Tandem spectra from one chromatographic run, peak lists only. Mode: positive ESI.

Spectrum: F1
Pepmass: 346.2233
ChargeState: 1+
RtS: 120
peaks:
  211.0789: 999
  185.0839: 386
  265.1437: 230
  283.1592: 209
  275.1068: 187
  253.0904: 181
  225.0950: 144
  153.0547: 139
  212.0822: 118
  311.1335: 111
  267.1637: 109
  251.1069: 104
  249.1529: 82
  99.0457: 78
  86.0980: 70
  293.1229: 69
  121.1031: 67
  257.0955: 67
  123.0460: 60
  269.1221: 59
  247.1364: 54
  209.1207: 53
  249.0959: 42
  266.1520: 41
  167.1096: 40
  125.0619: 40
  346.2265: 39
  183.1041: 36

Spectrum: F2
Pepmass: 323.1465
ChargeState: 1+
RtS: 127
peaks:
  323.1461: 999
  307.1519: 97
  305.1415: 60
  181.0495: 59
  167.0684: 37
  102.0919: 25
  265.1091: 24
  251.1252: 23
  193.1415: 21
  120.0823: 21
  99.0455: 19
  179.0706: 19
  81.0713: 15
  306.1430: 15
  95.0506: 15
  113.0614: 14
  109.0663: 14
  125.0976: 13
  111.0817: 13
  165.0927: 12
  265.1429: 12
  123.0814: 11
  123.1178: 9
  307.1211: 8
  97.0660: 8
  259.0282: 8
  121.0409: 7
  166.0877: 7

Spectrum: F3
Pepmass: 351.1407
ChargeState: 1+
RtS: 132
peaks:
  293.1420: 999
  335.1887: 742
  250.0816: 634
  95.0505: 619
  99.0455: 575
  333.1728: 325
  107.0504: 319
  123.0450: 298
  97.0660: 272
  163.0765: 260
  293.1105: 248
  120.0822: 246
  97.0297: 243
  181.0509: 242
  95.0866: 242
  111.0812: 242
  133.1022: 238
  109.0660: 230
  137.0611: 217
  136.0767: 214
  121.0414: 209
  85.0658: 208
  151.0763: 208
  165.0930: 203
  125.0613: 203
  167.1082: 201
  85.0299: 200
  135.0814: 200

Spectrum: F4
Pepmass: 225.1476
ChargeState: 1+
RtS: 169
peaks:
  225.1461: 999
  207.1378: 874
  99.0444: 330
  137.0961: 260
  149.0980: 233
  109.1015: 179
  167.1065: 179
  123.0806: 151
  107.0871: 146
  135.0805: 132
  121.1013: 130
  125.0963: 130
  95.0860: 127
  93.0704: 125
  133.1029: 120
  208.1416: 118
  161.0983: 117
  109.0664: 115
  189.1273: 111
  207.1033: 110
  95.0496: 109
  81.0705: 107
  119.0857: 105
  151.1118: 101
  97.0652: 98
  189.0907: 97
  165.0909: 95
  167.0726: 90

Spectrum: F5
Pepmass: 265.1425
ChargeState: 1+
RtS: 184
peaks:
  265.1414: 999
  99.0445: 390
  249.1523: 270
  93.0713: 221
  109.0651: 221
  121.1014: 220
  249.1119: 217
  119.0872: 214
  95.0860: 206
  247.1376: 205
  123.0808: 199
  135.0808: 195
  95.0496: 192
  191.1070: 189
  145.1031: 187
  121.0650: 180
  205.1223: 177
  167.1069: 175
  149.0965: 172
  231.1415: 170
  111.0821: 162
  107.0870: 162
  209.1173: 161
  85.0654: 158
  105.0713: 156
  81.0705: 147
  173.0597: 145
  111.0457: 141

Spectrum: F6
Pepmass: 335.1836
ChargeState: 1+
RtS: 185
peaks:
  335.1824: 999
  99.0446: 66
  221.0782: 56
  125.0965: 53
  123.0821: 47
  93.0713: 44
  107.0859: 43
  176.0733: 43
  97.0662: 42
  109.0663: 42
  207.1379: 40
  299.1542: 38
  95.0859: 38
  189.1144: 36
  95.0498: 34
  149.0964: 33
  81.0712: 33
  111.0810: 32
  127.0771: 30
  181.0520: 28
  133.1030: 28
  111.0456: 26
  165.0932: 26
  130.0669: 25
  135.0822: 25
  109.1026: 25
  85.0661: 24
  300.1577: 24

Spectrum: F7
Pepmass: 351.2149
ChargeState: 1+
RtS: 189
peaks:
  333.2103: 999
  293.1774: 963
  109.0650: 943
  251.1248: 832
  99.0444: 815
  127.0756: 581
  107.0870: 573
  153.0908: 544
  165.0908: 539
  235.0948: 521
  95.0870: 508
  95.0497: 502
  135.0805: 500
  85.0653: 473
  93.0704: 473
  119.0871: 460
  125.0977: 460
  123.0819: 438
  167.1066: 426
  111.0808: 424
  149.0978: 415
  263.1393: 402
  97.0662: 394
  121.1028: 394
  133.1026: 388
  81.0712: 381
  163.1137: 371
  105.0714: 368

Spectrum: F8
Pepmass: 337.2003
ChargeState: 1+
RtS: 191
peaks:
  337.1979: 999
  99.0445: 65
  101.0601: 63
  109.0663: 58
  319.1944: 56
  123.0822: 53
  107.0860: 46
  95.0870: 43
  95.0496: 42
  135.0806: 41
  81.0713: 41
  125.0979: 40
  111.0805: 37
  133.1030: 35
  149.0981: 34
  137.0977: 34
  85.0661: 34
  121.1027: 34
  93.0712: 33
  165.0932: 32
  153.0931: 32
  127.0769: 29
  151.0774: 28
  139.0769: 27
  137.0612: 27
  119.0870: 27
  109.1026: 26
  127.1135: 26

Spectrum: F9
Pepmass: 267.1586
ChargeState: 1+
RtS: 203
peaks:
  267.1567: 999
  249.1522: 486
  183.1015: 454
  99.0445: 449
  209.1174: 343
  109.0651: 341
  107.0858: 318
  95.0860: 312
  191.1065: 310
  93.0704: 297
  85.0653: 294
  81.0704: 281
  121.1016: 281
  123.0807: 280
  231.1379: 272
  111.0807: 271
  189.1275: 242
  127.0756: 242
  165.0909: 241
  97.0651: 232
  105.0704: 230
  125.0612: 227
  145.1031: 223
  149.0961: 219
  205.1253: 218
  101.0601: 215
  167.1089: 200
  171.1193: 197

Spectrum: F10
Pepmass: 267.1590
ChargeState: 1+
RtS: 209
peaks:
  267.1617: 999
  121.1014: 435
  99.0445: 403
  249.1480: 343
  95.0859: 328
  209.1171: 319
  107.0858: 308
  97.0652: 301
  109.0652: 269
  81.0704: 265
  181.1220: 250
  93.0704: 247
  123.0806: 240
  224.0766: 236
  191.1062: 235
  85.0654: 232
  145.1010: 226
  133.1013: 223
  231.1415: 222
  99.0809: 219
  189.1271: 218
  119.0856: 217
  183.1014: 217
  109.1027: 205
  149.0981: 203
  147.1168: 191
  95.0505: 183
  111.0807: 177

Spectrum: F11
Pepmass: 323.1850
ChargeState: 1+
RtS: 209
peaks:
  323.1883: 999
  86.0978: 473
  99.0456: 356
  91.0548: 347
  123.0807: 327
  93.0703: 327
  135.0804: 315
  95.0860: 312
  107.0858: 293
  149.0960: 279
  81.0705: 262
  125.0978: 250
  111.0808: 236
  109.0664: 226
  153.0931: 223
  95.0505: 221
  83.0505: 209
  121.0664: 208
  307.1956: 205
  305.1794: 202
  233.1670: 196
  289.1841: 188
  165.0916: 186
  127.0771: 185
  105.0703: 185
  85.0653: 182
  121.1028: 178
  163.1142: 176

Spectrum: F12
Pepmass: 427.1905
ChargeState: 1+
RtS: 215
peaks:
  99.0445: 999
  123.0441: 861
  151.0389: 796
  127.0756: 788
  125.0963: 784
  107.0871: 738
  149.0961: 687
  123.0805: 666
  177.0548: 660
  109.0651: 645
  247.1369: 629
  275.1319: 622
  111.0807: 613
  83.0498: 603
  93.0704: 554
  95.0496: 550
  165.0910: 494
  193.0523: 449
  95.0871: 444
  183.1019: 436
  153.0928: 426
  81.0704: 425
  99.0820: 404
  365.2017: 395
  135.0822: 394
  101.0612: 373
  121.1030: 369
  121.0665: 367

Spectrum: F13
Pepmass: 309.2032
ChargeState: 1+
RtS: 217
peaks:
  99.0444: 999
  137.0597: 982
  162.0674: 902
  211.0752: 763
  133.0649: 715
  291.2001: 688
  107.0494: 667
  123.0821: 646
  235.0753: 644
  125.0977: 593
  161.0596: 529
  107.0858: 497
  121.1012: 456
  109.0650: 444
  105.0702: 426
  95.0859: 420
  163.1116: 419
  93.0704: 401
  83.0497: 396
  119.0859: 370
  147.0804: 357
  81.0705: 352
  99.0819: 349
  109.1026: 347
  149.0980: 347
  209.1567: 332
  147.0439: 322
  185.0961: 322

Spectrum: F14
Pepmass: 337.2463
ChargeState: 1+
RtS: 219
peaks:
  279.2403: 999
  126.0526: 871
  234.1826: 717
  212.2007: 576
  280.2433: 209
  235.1861: 143
  213.2041: 96
  95.0859: 55
  109.0663: 48
  319.1938: 48
  107.0871: 43
  307.1019: 41
  99.0456: 41
  153.0931: 41
  111.0819: 39
  135.0825: 39
  234.1606: 36
  125.0977: 35
  93.0713: 35
  297.1162: 34
  137.0977: 34
  127.1133: 34
  279.1976: 32
  109.1029: 32
  155.1449: 31
  121.0664: 31
  127.0575: 31

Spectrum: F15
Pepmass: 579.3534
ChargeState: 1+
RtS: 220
peaks:
  579.3530: 999
  89.0604: 76
  465.2854: 70
  463.2686: 69
  521.3142: 50
  523.3335: 45
  561.3501: 43
  125.0979: 42
  133.0877: 41
  140.0699: 41
  353.1077: 41
  167.0724: 39
  181.0524: 36
  563.3636: 35
  381.2324: 35
  107.0869: 30
  137.0614: 28
  355.1220: 28
  99.0456: 27
  379.2134: 19
  123.0819: 17
  109.0659: 16
  327.1276: 16
  437.2564: 16
  109.1026: 16
  143.1082: 16
  121.1026: 15
  464.2763: 15

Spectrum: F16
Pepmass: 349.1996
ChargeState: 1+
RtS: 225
peaks:
  349.1985: 999
  99.0445: 57
  125.0962: 57
  333.2110: 56
  175.0730: 47
  107.0871: 38
  293.1792: 34
  149.0960: 34
  123.0805: 34
  133.0627: 31
  291.1624: 31
  109.0651: 30
  189.1301: 30
  165.0929: 30
  93.0703: 28
  183.1016: 28
  315.1950: 28
  95.0498: 27
  209.1174: 25
  190.0964: 25
  163.0759: 25
  81.0712: 24
  167.1089: 23
  127.0770: 23
  133.1026: 22
  105.0712: 22
  95.0868: 21
  85.0661: 21

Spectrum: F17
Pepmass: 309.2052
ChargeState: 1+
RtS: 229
peaks:
  309.2093: 999
  291.1947: 695
  125.0962: 648
  99.0445: 562
  107.0859: 503
  123.0806: 435
  95.0860: 430
  293.2159: 418
  109.1016: 411
  93.0704: 366
  99.0809: 358
  151.1117: 357
  275.2051: 347
  149.0960: 345
  127.1135: 331
  81.0705: 328
  133.1030: 325
  273.1893: 316
  109.0663: 316
  167.0700: 311
  137.0961: 302
  121.1029: 290
  163.1117: 285
  119.0858: 282
  105.0703: 260
  85.0654: 244
  135.0823: 237
  205.1255: 226

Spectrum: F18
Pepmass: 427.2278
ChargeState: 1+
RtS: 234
peaks:
  125.0963: 999
  99.0445: 847
  107.0871: 740
  93.0705: 689
  109.0651: 643
  95.0860: 620
  81.0713: 580
  123.0821: 551
  123.0440: 519
  149.0964: 508
  163.1117: 486
  95.0506: 478
  135.0824: 468
  223.1365: 464
  127.0770: 450
  155.1068: 449
  183.1019: 431
  83.0507: 427
  111.0820: 417
  109.1027: 403
  167.1089: 403
  97.0663: 398
  143.1087: 382
  85.0662: 382
  151.1139: 373
  133.1029: 363
  121.1028: 362
  139.0769: 338

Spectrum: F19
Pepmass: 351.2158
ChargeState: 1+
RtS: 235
peaks:
  351.2141: 999
  99.0445: 93
  107.0859: 85
  125.0962: 74
  119.0858: 68
  209.1201: 65
  123.0806: 65
  93.0704: 62
  95.0859: 61
  81.0705: 58
  121.1031: 53
  85.0661: 52
  165.0928: 51
  183.1041: 51
  135.0821: 47
  133.1029: 46
  109.0664: 45
  145.0875: 43
  111.0819: 43
  167.1091: 42
  97.0662: 42
  333.2103: 41
  195.1029: 40
  153.0928: 40
  149.0977: 39
  125.0615: 39
  95.0505: 38
  127.0769: 38

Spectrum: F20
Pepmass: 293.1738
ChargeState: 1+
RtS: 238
peaks:
  293.1773: 999
  233.1326: 367
  107.0871: 356
  99.0455: 324
  105.0702: 308
  81.0705: 292
  95.0861: 282
  99.0808: 271
  149.0961: 269
  91.0547: 263
  93.0704: 259
  123.0820: 249
  275.2049: 244
  275.1656: 228
  133.1028: 222
  151.1137: 213
  109.0652: 210
  121.1027: 210
  119.0872: 205
  147.1167: 200
  127.1134: 190
  109.1014: 189
  155.1067: 179
  135.0806: 174
  137.0961: 172
  117.0715: 168
  135.1168: 166
  145.1013: 166

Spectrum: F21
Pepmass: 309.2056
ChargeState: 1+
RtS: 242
peaks:
  309.2095: 999
  291.2003: 709
  107.0858: 707
  99.0444: 639
  123.0821: 619
  95.0859: 615
  81.0705: 535
  125.0963: 512
  99.0809: 497
  133.1013: 483
  119.0857: 441
  93.0704: 440
  109.1014: 410
  127.1118: 392
  135.0805: 391
  293.2159: 382
  275.2048: 375
  273.1844: 363
  109.0651: 341
  121.1029: 335
  105.0714: 329
  149.0959: 326
  151.1117: 325
  137.0961: 311
  85.0653: 305
  155.1086: 304
  145.1015: 301
  165.0911: 290

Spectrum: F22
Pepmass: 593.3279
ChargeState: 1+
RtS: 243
peaks:
  379.2087: 999
  125.0979: 741
  479.2602: 597
  167.0724: 539
  140.0697: 492
  477.2553: 491
  335.1899: 475
  377.1982: 429
  435.2438: 426
  437.2579: 404
  95.0870: 402
  535.2986: 395
  193.1238: 391
  123.0817: 384
  227.1307: 378
  107.0871: 359
  93.0712: 347
  109.0658: 332
  81.0713: 322
  95.0504: 318
  99.0455: 301
  189.1142: 300
  89.0612: 298
  181.0513: 296
  111.0816: 294
  83.0866: 289
  123.0435: 285
  149.0978: 284

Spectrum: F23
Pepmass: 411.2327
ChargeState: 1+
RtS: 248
peaks:
  411.2343: 999
  282.2035: 112
  195.0995: 85
  99.0446: 84
  240.1627: 84
  125.0964: 75
  123.0805: 68
  107.0858: 64
  93.0703: 62
  95.0861: 61
  366.1559: 60
  81.0704: 58
  109.0651: 56
  121.1028: 55
  109.1025: 49
  135.0818: 47
  127.1131: 47
  149.0982: 46
  251.1295: 43
  95.0506: 42
  137.0977: 41
  105.0714: 41
  183.1035: 40
  205.1254: 39
  310.2795: 39
  111.0819: 38
  151.1135: 37
  119.0871: 37

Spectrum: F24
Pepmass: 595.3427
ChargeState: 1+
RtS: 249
peaks:
  595.3461: 999
  379.2086: 297
  167.0699: 179
  437.2584: 135
  109.0661: 133
  99.0454: 123
  335.1873: 114
  193.1231: 105
  111.0818: 103
  123.0818: 103
  393.2311: 99
  107.0869: 98
  81.0711: 94
  125.0974: 94
  293.1773: 94
  95.0868: 92
  479.2710: 91
  337.2032: 90
  83.0868: 88
  227.1314: 84
  97.0660: 84
  137.0611: 84
  133.1025: 80
  140.0696: 76
  165.0912: 70
  337.1657: 65
  97.1022: 63
  207.1014: 62

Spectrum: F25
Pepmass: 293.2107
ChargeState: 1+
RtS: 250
peaks:
  151.1116: 999
  93.0703: 754
  95.0496: 738
  81.0704: 642
  107.0858: 608
  95.0859: 555
  99.0808: 552
  123.0807: 546
  107.0505: 501
  149.0963: 500
  109.1014: 489
  275.2049: 481
  127.1118: 454
  133.1012: 431
  165.1276: 422
  147.1165: 406
  109.0650: 388
  119.0871: 385
  277.2200: 385
  99.0446: 365
  159.1166: 359
  135.0821: 350
  123.0435: 340
  277.1843: 336
  121.1015: 324
  111.0819: 323
  105.0713: 322
  137.0961: 321

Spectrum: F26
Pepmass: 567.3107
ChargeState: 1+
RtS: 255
peaks:
  251.1254: 999
  365.2769: 482
  125.0978: 336
  240.2361: 327
  140.0699: 229
  109.0664: 218
  177.0573: 217
  252.1327: 206
  227.1320: 192
  109.1028: 190
  107.0870: 189
  123.0436: 185
  381.2490: 185
  184.0760: 173
  99.0455: 172
  265.1457: 168
  149.0977: 165
  123.0820: 162
  93.0713: 160
  293.1409: 145
  167.0704: 139
  81.0711: 93
  111.0817: 91
  133.1028: 90
  95.0504: 83
  135.0815: 82
  119.0868: 81
  423.2031: 79

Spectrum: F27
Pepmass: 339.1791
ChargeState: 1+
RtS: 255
peaks:
  339.1776: 999
  238.2163: 137
  200.1298: 108
  240.2324: 72
  95.0861: 66
  123.0822: 48
  107.0870: 47
  149.0618: 45
  121.1027: 44
  139.0772: 44
  93.0712: 43
  137.0612: 38
  125.0977: 38
  153.0933: 36
  145.1030: 36
  81.0712: 35
  109.1026: 34
  99.0818: 34
  99.0454: 34
  191.1281: 33
  151.1127: 30
  83.0867: 29
  119.0866: 20
  111.0819: 20
  165.1288: 19
  303.1989: 19
  133.1028: 18
  151.0767: 17

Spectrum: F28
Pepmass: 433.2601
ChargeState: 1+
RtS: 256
peaks:
  365.2772: 999
  227.1275: 389
  245.1381: 356
  399.2379: 347
  229.1431: 345
  125.0977: 281
  240.2320: 272
  307.2772: 260
  189.1147: 258
  433.2583: 243
  126.0541: 240
  366.2807: 240
  262.2138: 217
  109.1015: 215
  97.1027: 143
  173.1197: 118
  107.0869: 65
  400.2471: 63
  81.0712: 62
  137.0979: 59
  335.1879: 53
  95.0865: 47
  365.2342: 44
  83.0866: 34
  381.2470: 34
  119.0866: 34
  155.1080: 33
  135.0816: 33

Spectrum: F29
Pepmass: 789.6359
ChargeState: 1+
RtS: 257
peaks:
  240.2319: 999
  365.2774: 570
  241.2354: 216
  307.2766: 121
  126.0541: 111
  343.3006: 91
  262.2178: 79
  366.2873: 73

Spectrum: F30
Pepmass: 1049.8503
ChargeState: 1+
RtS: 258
peaks:
  365.2772: 999
  366.2802: 214
  307.2715: 200
  262.2138: 184
  126.0526: 165
  240.2318: 101
  707.5646: 91
  708.5676: 47
  308.2747: 37

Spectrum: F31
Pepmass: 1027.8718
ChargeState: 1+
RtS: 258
peaks:
  240.2318: 999
  343.2950: 251
  241.2350: 154
  344.2980: 51

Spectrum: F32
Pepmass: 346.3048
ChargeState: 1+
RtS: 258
peaks:
  242.2381: 999
  241.2352: 593
  240.2319: 312
  243.2407: 159
  241.2121: 30

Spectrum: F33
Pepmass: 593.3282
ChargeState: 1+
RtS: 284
peaks:
  125.0976: 999
  209.0780: 699
  377.1916: 603
  351.2201: 594
  189.1121: 593
  97.1026: 572
  123.0820: 560
  227.1306: 554
  95.0870: 552
  109.1027: 547
  107.0869: 537
  140.0701: 524
  81.0711: 471
  409.2269: 465
  89.0611: 427
  99.0455: 425
  133.0874: 423
  245.1423: 407
  193.1235: 406
  83.0868: 397
  109.0665: 394
  123.0437: 391
  407.2516: 375
  85.0659: 317
  95.0503: 311
  97.0658: 300
  407.2056: 299
  143.1078: 275

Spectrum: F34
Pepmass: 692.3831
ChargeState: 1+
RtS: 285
peaks:
  227.1275: 999
  125.0964: 671
  189.1119: 644
  184.0733: 458
  109.1029: 347
  97.1026: 329
  107.0872: 324
  487.2508: 312
  639.3397: 290
  95.0870: 272
  81.0712: 251
  140.0700: 235
  415.2410: 229
  245.1422: 227
  153.0930: 219
  99.0455: 206
  657.3631: 204
  133.1030: 192
  397.2308: 186
  79.0555: 182
  161.0984: 180
  469.2505: 163
  228.1330: 154
  85.0660: 144
  83.0502: 138
  93.0708: 133
  141.0928: 101
  89.0609: 95

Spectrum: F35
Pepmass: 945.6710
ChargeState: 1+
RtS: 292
peaks:
  268.2632: 999
  269.2665: 195
  371.3263: 129
  393.3085: 74
  268.2363: 52
  575.4598: 42
  372.3305: 32

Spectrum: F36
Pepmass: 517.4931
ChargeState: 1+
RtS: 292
peaks:
  230.2477: 999
  231.2511: 173

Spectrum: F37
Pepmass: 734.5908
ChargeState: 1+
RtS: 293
peaks:
  268.2632: 999
  184.0737: 498
  269.2663: 447
  125.0975: 429
  227.1305: 405
  393.3162: 349
  81.0712: 316
  95.0868: 294
  97.1025: 290
  189.1150: 286
  106.0882: 261
  177.0570: 261
  109.1020: 217
  123.0813: 214
  121.1021: 183
  107.0869: 147
  89.0609: 146
  213.1142: 139
  133.1026: 138
  99.0452: 129
  135.0818: 121
  83.0868: 113
  163.1137: 110
  99.0815: 109
  85.0662: 108
  125.0891: 108
  141.0926: 107
  95.0505: 105

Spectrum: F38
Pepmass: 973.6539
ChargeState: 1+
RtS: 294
peaks:
  268.2632: 999
  269.2664: 188
  371.3264: 131
  268.2365: 53
  372.3300: 32

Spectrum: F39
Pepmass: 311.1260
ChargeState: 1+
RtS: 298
peaks:
  311.1260: 999
  142.9385: 924
  293.2104: 39
  95.0859: 37
  81.0704: 28

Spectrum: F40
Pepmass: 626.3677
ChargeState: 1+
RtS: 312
peaks:
  355.1524: 999
  356.1555: 187
  142.9386: 140
  357.1485: 63
  227.2004: 41

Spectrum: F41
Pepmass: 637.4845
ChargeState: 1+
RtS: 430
peaks:
  619.4719: 999
  233.1899: 667
  620.4722: 402
  563.4080: 257
  295.1699: 229
  89.0602: 192
  349.2164: 160
  237.1152: 144
  117.0923: 140
  133.0874: 133
  177.1295: 131
  377.2172: 127
  433.2812: 121
  85.1023: 118
  395.2282: 115
  564.4183: 110
  234.1962: 108
  405.3034: 107
  219.1041: 90
  191.1085: 83
  351.2331: 73
  451.2912: 56
  87.0451: 54
  177.1143: 51
  85.0772: 51
  293.1574: 46
  101.0610: 45
  350.2257: 43

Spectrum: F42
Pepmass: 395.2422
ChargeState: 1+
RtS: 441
peaks:
  395.2402: 999
  349.2343: 488
  331.1836: 133
  189.0086: 108
  303.2361: 104
  349.1950: 92
  350.2428: 89
  174.9917: 47
  313.1726: 41
  90.9780: 40
  177.0074: 38
  206.1191: 35
  173.0116: 30
  116.9732: 29
  175.0067: 26
  110.0728: 26
  379.3188: 24
  350.2019: 24
  222.0318: 23
  181.0536: 22
  182.0897: 22
  85.0349: 19

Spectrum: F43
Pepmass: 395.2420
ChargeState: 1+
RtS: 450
peaks:
  395.2405: 999
  349.2409: 348
  90.9779: 243
  158.9661: 178
  349.1965: 74
  350.2437: 69
  379.3190: 65
  331.1832: 55
  206.1204: 47
  110.0726: 44
  303.2331: 44
  89.0610: 44
  112.0877: 40
  189.0922: 37
  174.9916: 36
  191.1087: 35
  85.0658: 32
  95.0867: 32
  208.2056: 31
  247.9837: 30

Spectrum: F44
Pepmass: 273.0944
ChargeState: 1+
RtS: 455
peaks:
  273.0941: 999
  165.0084: 255
  174.0089: 245
  176.0069: 105
  167.0092: 84
  232.0733: 79
  110.0728: 77
  147.0003: 76
  90.0564: 75
  150.1046: 68
  230.1442: 57
  231.1405: 57
  111.0932: 51
  136.0884: 51
  97.0658: 43
  201.1654: 40
  112.0885: 29
  124.0884: 28
  97.0770: 27
  229.1232: 26
  149.0835: 24
  111.0810: 24
  148.0878: 24
  109.0773: 24
  232.1578: 24
  233.0790: 22
  189.1152: 21
  151.0988: 21

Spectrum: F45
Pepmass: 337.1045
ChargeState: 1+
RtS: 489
peaks:
  337.1039: 999
  315.8910: 183
  297.8783: 43
  168.2051: 35
  286.8640: 34

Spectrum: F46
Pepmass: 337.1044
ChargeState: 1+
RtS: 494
peaks:
  337.1042: 999
  315.8905: 151
  296.1534: 55
  99.5534: 38
  142.5032: 37
  177.3382: 35
  148.4507: 35

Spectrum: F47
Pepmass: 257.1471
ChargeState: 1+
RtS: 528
peaks:
  140.0682: 999
  257.1510: 116
  234.9561: 97
  217.9624: 83
  253.8833: 72
  141.0734: 69
  194.9454: 40
  215.9030: 37
  213.8872: 33
  197.8922: 32

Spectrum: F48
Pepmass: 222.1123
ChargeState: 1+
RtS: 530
peaks:
  200.9721: 999
  155.9746: 838
  177.9563: 690
  222.1159: 534
  200.0199: 428
  159.9690: 404
  156.9826: 382
  141.9587: 281
  113.9639: 245
  119.0494: 237
  174.9934: 182
  178.1255: 162
  131.9758: 127
  137.9659: 121
  165.0567: 116
  132.9603: 108
  163.0415: 105
  159.9484: 99
  153.9611: 85
  199.9993: 81
  114.9491: 65
  93.0708: 63
  198.0201: 61
  135.0451: 47
  121.0661: 42
  182.9635: 42
  91.0554: 41
  199.0243: 33

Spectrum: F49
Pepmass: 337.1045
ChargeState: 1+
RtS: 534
peaks:
  337.1047: 999
  315.8883: 104
  310.3021: 62
  235.7981: 55
  213.0166: 48

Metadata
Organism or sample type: Homo sapiens
MS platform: Q Exactive
Preparation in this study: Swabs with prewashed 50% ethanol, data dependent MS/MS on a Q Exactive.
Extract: 50% ethanol swab
Material: skin or object surface swab
Study: MS Group 4 Person 4.1 through 4.4
